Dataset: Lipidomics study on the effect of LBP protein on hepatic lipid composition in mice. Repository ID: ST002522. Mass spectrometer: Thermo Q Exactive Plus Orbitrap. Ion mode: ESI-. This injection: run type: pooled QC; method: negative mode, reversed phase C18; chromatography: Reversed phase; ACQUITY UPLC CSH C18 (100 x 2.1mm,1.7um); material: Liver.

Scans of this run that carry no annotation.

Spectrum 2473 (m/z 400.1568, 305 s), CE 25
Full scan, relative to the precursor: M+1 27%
355.157 100
115.920 86
99.925 64
144.922 44
301.213 31
364.168 27
116.928 26
161.797 20
110.933 20
168.044 18
143.932 16
124.067 15

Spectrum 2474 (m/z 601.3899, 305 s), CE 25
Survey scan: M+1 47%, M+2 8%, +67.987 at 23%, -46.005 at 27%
277.122 100
301.207 72
301.245 47
106.009 24
98.853 23

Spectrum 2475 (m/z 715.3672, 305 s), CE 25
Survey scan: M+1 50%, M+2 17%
115.920 100
158.975 96
100.933 12
405.087 6
521.651 5
207.927 5
167.027 5
204.918 5

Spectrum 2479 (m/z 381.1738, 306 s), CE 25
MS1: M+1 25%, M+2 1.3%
381.173 100
116.927 21
99.925 9
115.920 6
369.174 3
337.184 2
100.932 1
351.162 1
301.215 1
117.935 1
228.008 1
362.857 1
280.227 1

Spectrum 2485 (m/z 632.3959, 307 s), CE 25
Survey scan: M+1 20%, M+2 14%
228.029 100
301.211 60
403.008 50
570.920 47
254.819 45
481.890 43

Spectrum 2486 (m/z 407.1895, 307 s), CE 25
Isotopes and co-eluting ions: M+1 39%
407.189 100
116.928 24
99.925 17
115.920 12

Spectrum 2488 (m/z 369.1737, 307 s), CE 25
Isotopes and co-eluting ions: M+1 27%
369.173 100
116.928 21
99.925 5
115.919 5
357.175 4
325.182 2
164.926 2
339.164 2
174.954 1
301.236 1
100.933 1
110.930 1

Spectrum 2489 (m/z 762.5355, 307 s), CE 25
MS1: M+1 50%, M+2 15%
762.535 100
84.725 3
301.239 1

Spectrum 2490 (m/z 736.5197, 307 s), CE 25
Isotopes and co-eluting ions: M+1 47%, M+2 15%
736.519 100
301.226 2
184.125 1
110.936 1
199.073 1
158.863 1
132.136 1

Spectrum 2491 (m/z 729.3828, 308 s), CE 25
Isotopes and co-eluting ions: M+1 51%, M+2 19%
115.920 100
158.975 93
100.933 9
301.217 3
116.927 3

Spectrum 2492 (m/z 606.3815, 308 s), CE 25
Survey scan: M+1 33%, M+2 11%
606.384 100
277.122 5
278.124 4
220.028 2
231.111 2
168.047 2
245.945 1
459.500 1
110.942 1
138.970 1

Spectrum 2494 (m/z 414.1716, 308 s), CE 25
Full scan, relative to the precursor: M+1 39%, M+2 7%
369.173 100
115.920 69
99.925 60
144.922 23
227.824 23
116.927 13
301.220 12
247.115 12
311.804 11
92.113 10

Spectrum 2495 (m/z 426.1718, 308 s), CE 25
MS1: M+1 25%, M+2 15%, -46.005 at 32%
381.174 100
115.920 78
99.925 70
144.923 25
116.928 13
230.245 11
189.217 8
119.865 8
154.005 8
268.198 7

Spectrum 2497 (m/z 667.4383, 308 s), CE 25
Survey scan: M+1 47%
115.920 100
158.974 93
255.233 17
100.933 10
661.138 8
211.088 8

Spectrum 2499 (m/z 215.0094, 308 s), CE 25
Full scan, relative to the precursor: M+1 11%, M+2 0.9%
215.009 100
215.127 1
214.960 1
215.048 1
215.057 1

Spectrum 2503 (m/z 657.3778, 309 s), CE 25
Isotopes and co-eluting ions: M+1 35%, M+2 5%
112.985 100
301.214 6
354.029 4
183.804 4
120.899 4
80.943 4

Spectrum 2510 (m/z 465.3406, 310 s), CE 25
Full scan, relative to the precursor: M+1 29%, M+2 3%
465.342 100
116.332 1
301.219 1

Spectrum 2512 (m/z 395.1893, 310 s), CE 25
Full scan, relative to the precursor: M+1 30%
395.190 100
116.927 18
115.920 7
99.925 7
383.190 3
174.956 2
351.200 2
365.177 1
146.937 1
190.927 1
144.905 1
391.154 1
301.215 1
100.933 1
110.945 1
294.738 1
300.733 1
123.908 1
185.009 1

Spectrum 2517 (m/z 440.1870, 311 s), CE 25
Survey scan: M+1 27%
395.190 100
99.924 63
115.920 62
144.922 29
301.219 22
236.014 17
116.928 15
228.074 14
235.925 13
110.931 12
100.058 10
201.051 9

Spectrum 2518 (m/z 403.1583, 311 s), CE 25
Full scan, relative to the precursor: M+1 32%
403.160 100
99.924 55
226.873 37
116.928 30
301.225 23
115.919 21
373.139 13
99.931 13
180.973 12
229.102 11

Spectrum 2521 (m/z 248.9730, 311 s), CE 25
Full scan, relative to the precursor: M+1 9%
248.973 100
112.985 5
154.973 1
180.912 1

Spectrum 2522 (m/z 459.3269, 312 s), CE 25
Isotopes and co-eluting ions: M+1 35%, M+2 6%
459.327 100
427.137 3
276.216 1
301.212 1
236.939 1
258.953 1

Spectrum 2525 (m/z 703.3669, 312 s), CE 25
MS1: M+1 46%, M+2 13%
115.920 100
158.975 92
100.932 11
676.946 5

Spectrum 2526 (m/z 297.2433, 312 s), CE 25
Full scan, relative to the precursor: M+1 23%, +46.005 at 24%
297.243 100
189.244 3

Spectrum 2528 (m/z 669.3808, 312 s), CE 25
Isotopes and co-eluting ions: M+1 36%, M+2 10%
112.985 100
228.548 21
135.481 11
170.044 10
84.399 10
155.189 9
111.838 9

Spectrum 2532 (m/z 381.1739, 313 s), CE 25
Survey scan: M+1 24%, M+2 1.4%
381.174 100
116.928 23
99.925 10
115.920 7
369.172 3
337.185 3
351.164 2
100.925 1
100.932 1
301.237 1
377.139 1
301.202 1
168.049 1
117.935 1

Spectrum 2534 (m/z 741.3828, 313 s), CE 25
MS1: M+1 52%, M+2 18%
115.920 100
158.975 78
100.932 8
116.927 3
99.925 3
301.206 2
161.808 2
149.156 2
273.061 2

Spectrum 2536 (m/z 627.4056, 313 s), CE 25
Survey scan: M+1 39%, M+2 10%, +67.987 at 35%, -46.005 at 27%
277.122 100
321.279 47
301.239 22
301.207 22
346.119 17

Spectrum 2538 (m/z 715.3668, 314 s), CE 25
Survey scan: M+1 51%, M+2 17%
115.920 100
158.975 96
301.226 11
100.933 8
513.103 6
235.740 6
555.780 5
185.924 5
79.953 5

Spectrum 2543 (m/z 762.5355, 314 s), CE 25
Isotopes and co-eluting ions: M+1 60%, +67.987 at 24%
762.534 100
301.218 3
611.301 1
115.920 1
401.307 1
131.148 1

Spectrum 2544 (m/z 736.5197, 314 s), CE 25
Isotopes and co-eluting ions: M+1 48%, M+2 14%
736.519 100
169.840 1
184.126 1
365.221 1
662.821 1
202.206 1
131.935 1

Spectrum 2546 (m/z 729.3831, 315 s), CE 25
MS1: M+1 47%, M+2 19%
158.975 100
115.920 86
100.933 9
301.211 8
311.909 5
211.020 4

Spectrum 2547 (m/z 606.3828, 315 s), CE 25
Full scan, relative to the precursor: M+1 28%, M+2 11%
606.383 100
301.221 8
277.124 3
471.838 3
333.901 3
354.388 3
245.849 3

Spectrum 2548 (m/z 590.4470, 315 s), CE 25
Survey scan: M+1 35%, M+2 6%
590.447 100
301.223 3
227.772 3
365.342 2
431.672 2
227.750 2
350.237 2
141.995 2
559.911 1
303.170 1

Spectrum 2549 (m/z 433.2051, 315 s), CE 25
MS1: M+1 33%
433.204 100
99.925 32
116.928 22
115.919 15
429.167 8
280.040 5
401.121 4
275.092 4
180.885 3
140.938 3
78.059 3

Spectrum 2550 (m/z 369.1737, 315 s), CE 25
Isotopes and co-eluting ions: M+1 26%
369.174 100
116.927 21
164.926 11
301.227 10
99.925 7
174.955 5

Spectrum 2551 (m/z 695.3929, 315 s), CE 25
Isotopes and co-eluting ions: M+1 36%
112.985 100
228.098 12
301.216 9
345.066 6
110.924 6
467.953 6

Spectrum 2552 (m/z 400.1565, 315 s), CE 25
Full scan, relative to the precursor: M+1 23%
355.159 100
115.920 77
99.925 59
107.086 17
332.182 16
103.109 16

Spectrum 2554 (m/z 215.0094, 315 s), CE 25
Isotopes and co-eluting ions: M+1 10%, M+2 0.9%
215.009 100
215.128 1
215.058 1
214.960 1
215.048 1

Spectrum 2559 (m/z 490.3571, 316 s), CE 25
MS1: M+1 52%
490.358 100
112.984 3
167.123 3
301.227 2
365.410 2
292.959 2

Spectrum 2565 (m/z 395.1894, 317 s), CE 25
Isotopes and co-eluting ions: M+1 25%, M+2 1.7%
395.190 100
116.927 19
99.925 6
115.920 6
383.189 3
174.955 2
365.176 2
190.928 1
351.199 1
391.163 1
117.936 1
229.900 1
333.340 1
327.234 1

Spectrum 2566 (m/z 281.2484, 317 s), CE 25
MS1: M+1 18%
281.248 100
84.078 1

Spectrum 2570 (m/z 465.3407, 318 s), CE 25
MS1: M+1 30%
465.346 100
227.828 5
301.223 3
126.112 2

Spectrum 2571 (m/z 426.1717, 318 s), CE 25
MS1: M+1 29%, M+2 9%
381.174 100
115.920 77
99.925 73
144.923 28
301.244 22
301.207 16
369.240 12
334.946 11
227.275 11
173.011 11
337.276 10
319.901 10
195.199 10

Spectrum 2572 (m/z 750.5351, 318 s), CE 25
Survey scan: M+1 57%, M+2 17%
750.534 100
301.217 5
227.042 3
227.066 3
158.976 2
173.813 2
679.651 2

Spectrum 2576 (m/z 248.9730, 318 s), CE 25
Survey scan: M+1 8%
248.973 100
112.985 5
154.973 1

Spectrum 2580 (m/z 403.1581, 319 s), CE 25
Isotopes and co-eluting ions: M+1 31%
403.159 100
99.925 68
115.919 48
116.927 40
379.899 14
110.052 11
220.801 11

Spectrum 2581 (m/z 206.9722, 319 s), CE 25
162.982 100
206.972 47
118.992 11
121.028 7
163.112 7
163.076 7
163.038 4
165.903 4
135.081 3

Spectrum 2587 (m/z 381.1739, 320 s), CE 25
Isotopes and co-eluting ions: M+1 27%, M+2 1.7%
381.173 100
116.927 22
99.925 10
115.920 6
369.174 3
351.163 2
337.184 2
100.924 1
301.210 1
100.932 1
245.049 1
331.278 1
184.842 1
117.935 1

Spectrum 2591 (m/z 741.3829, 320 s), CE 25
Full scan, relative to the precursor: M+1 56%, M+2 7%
115.920 100
158.974 91
279.233 52
251.202 50
301.206 22
301.239 19
277.217 15
253.217 13
364.187 12
520.356 11
177.814 11
110.932 11
100.932 10

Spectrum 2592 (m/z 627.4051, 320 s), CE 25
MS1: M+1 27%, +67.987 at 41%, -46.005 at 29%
277.122 100
227.248 85
301.231 68
420.144 46
250.001 43
414.689 43
162.072 42
179.030 40

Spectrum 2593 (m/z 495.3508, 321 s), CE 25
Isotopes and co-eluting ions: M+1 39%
495.353 100
301.237 13
301.201 12
252.739 6
468.201 6
194.100 6

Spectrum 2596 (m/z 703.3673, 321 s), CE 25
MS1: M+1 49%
115.920 100
158.975 64
325.775 25
222.819 24
168.031 22
312.080 20
163.830 18
85.946 18

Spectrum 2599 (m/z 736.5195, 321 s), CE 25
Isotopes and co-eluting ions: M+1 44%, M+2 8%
736.519 100
301.227 2
429.808 2
96.977 2
286.701 2
144.894 2
76.965 2
221.153 1

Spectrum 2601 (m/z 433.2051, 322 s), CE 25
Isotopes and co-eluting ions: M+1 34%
433.203 100
99.925 28
116.927 27
115.920 21
301.228 20
387.070 10
313.813 10
413.294 9
77.045 8
290.744 8

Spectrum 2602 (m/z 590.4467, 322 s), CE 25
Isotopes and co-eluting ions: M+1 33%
590.446 100
301.226 4
249.772 3
150.952 3
523.314 3
266.905 3
81.090 3

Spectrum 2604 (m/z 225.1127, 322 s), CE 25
225.113 100
207.102 29
181.122 28
163.112 20
148.899 20

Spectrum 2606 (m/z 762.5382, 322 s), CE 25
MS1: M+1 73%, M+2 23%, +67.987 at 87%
762.533 100
301.229 15
610.910 7
255.231 6
362.062 6
704.666 6
466.345 5
89.055 5

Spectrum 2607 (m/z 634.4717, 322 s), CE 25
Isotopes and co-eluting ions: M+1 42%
634.473 100
301.224 9
337.902 7
110.937 7
284.298 5
355.154 5

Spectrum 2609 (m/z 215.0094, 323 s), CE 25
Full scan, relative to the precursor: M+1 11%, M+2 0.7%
215.009 100
215.127 1
215.058 1
215.048 1
214.960 1
